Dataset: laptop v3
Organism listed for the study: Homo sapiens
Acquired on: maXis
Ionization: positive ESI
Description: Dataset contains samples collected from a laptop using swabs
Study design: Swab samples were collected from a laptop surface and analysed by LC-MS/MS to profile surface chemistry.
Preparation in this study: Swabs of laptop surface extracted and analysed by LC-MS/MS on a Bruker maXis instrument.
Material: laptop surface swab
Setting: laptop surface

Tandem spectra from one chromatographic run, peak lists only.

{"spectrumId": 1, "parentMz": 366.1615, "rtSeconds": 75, "msms": [[162.815,22],[173.010,22],[182.880,23],[183.098,100],[184.102,22],[189.117,26],[190.012,22],[199.064,25],[202.972,25],[206.057,25],[208.067,25],[212.843,24],[217.062,25],[218.072,27],[219.103,22],[243.096,23],[342.105,25],[364.230,24]]}

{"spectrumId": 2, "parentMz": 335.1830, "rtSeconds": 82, "msms": [[115.061,48],[121.032,55],[140.992,49],[148.935,50],[149.161,48],[160.991,49],[165.989,49],[167.079,49],[183.062,48],[184.059,49],[191.028,51],[198.991,53],[226.029,53],[249.202,57],[257.086,50],[264.083,57],[333.161,54],[333.205,100]]}

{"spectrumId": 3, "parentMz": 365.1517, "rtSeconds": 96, "msms": [[125.097,36],[144.977,39],[165.058,36],[173.966,42],[178.127,37],[183.099,100],[185.021,55],[190.810,41],[193.080,38],[198.041,44],[199.067,64],[205.086,66],[207.066,41],[243.102,43],[245.061,71],[257.089,53],[279.144,38],[329.143,36]]}

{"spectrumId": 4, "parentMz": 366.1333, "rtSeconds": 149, "msms": [[107.056,74],[126.098,65],[134.163,61],[147.046,68],[149.132,61],[168.076,73],[169.028,69],[171.094,61],[179.072,68],[236.999,64],[243.102,73],[250.096,100],[261.057,68],[262.109,62],[279.080,73],[283.111,79],[304.110,71],[347.170,81]]}

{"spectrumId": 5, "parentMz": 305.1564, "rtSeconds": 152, "msms": [[94.042,12],[111.119,8],[122.035,83],[123.039,13],[137.060,100],[138.062,16],[147.051,8],[151.052,9],[152.062,19],[153.069,26],[160.053,8],[169.066,8],[181.061,18],[182.069,11],[197.061,10],[242.089,9],[257.085,8],[305.160,27]]}

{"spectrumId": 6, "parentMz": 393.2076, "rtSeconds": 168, "msms": [[61.904,9],[112.085,12],[123.040,10],[152.074,11],[155.069,17],[158.089,11],[167.064,9],[195.035,10],[198.074,9],[203.073,10],[213.095,9],[219.104,12],[223.114,10],[224.873,11],[225.094,10],[231.033,10],[267.132,10],[393.211,100]]}

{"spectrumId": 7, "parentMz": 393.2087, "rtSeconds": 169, "msms": [[46.032,6],[72.893,5],[95.076,5],[109.026,5],[110.061,5],[111.060,5],[140.053,5],[148.966,5],[151.040,7],[152.998,5],[167.073,7],[182.087,5],[203.037,5],[207.097,9],[230.004,6],[248.075,5],[253.064,5],[393.209,100]]}

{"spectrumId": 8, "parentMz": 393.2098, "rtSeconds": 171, "msms": [[99.050,10],[103.058,10],[109.001,10],[151.042,10],[167.028,11],[167.090,10],[168.073,11],[183.105,12],[209.112,12],[211.079,11],[223.094,16],[223.117,10],[225.051,14],[272.079,11],[335.148,12],[337.135,12],[369.671,11],[393.210,100]]}

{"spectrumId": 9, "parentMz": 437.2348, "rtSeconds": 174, "msms": [[109.062,14],[111.079,9],[115.054,11],[154.935,9],[158.079,10],[160.091,9],[162.939,9],[211.082,10],[226.106,11],[239.129,9],[251.121,12],[265.122,11],[267.161,12],[291.096,10],[344.181,12],[355.142,10],[426.953,10],[437.234,100]]}

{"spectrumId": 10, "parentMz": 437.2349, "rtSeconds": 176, "msms": [[131.017,12],[141.032,12],[161.066,10],[166.066,12],[177.074,10],[184.051,11],[191.068,12],[197.063,10],[199.075,10],[210.113,10],[216.081,10],[219.097,15],[230.738,10],[249.118,12],[257.165,10],[407.450,10],[435.191,11],[437.234,100]]}

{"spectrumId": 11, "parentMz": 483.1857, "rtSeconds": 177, "msms": [[121.064,20],[122.035,21],[137.059,50],[138.059,21],[161.061,25],[191.081,22],[198.073,23],[207.076,32],[221.064,30],[223.078,19],[225.092,29],[256.082,22],[266.087,20],[267.154,24],[282.082,20],[297.112,25],[481.261,100],[483.192,27]]}

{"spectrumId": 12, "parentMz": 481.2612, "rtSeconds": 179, "msms": [[122.037,4],[123.044,4],[137.059,17],[138.062,4],[163.035,4],[194.071,7],[211.074,5],[221.059,4],[237.089,4],[240.082,5],[250.068,4],[255.096,4],[265.090,7],[267.099,5],[267.157,7],[285.110,5],[297.111,4],[481.262,100]]}
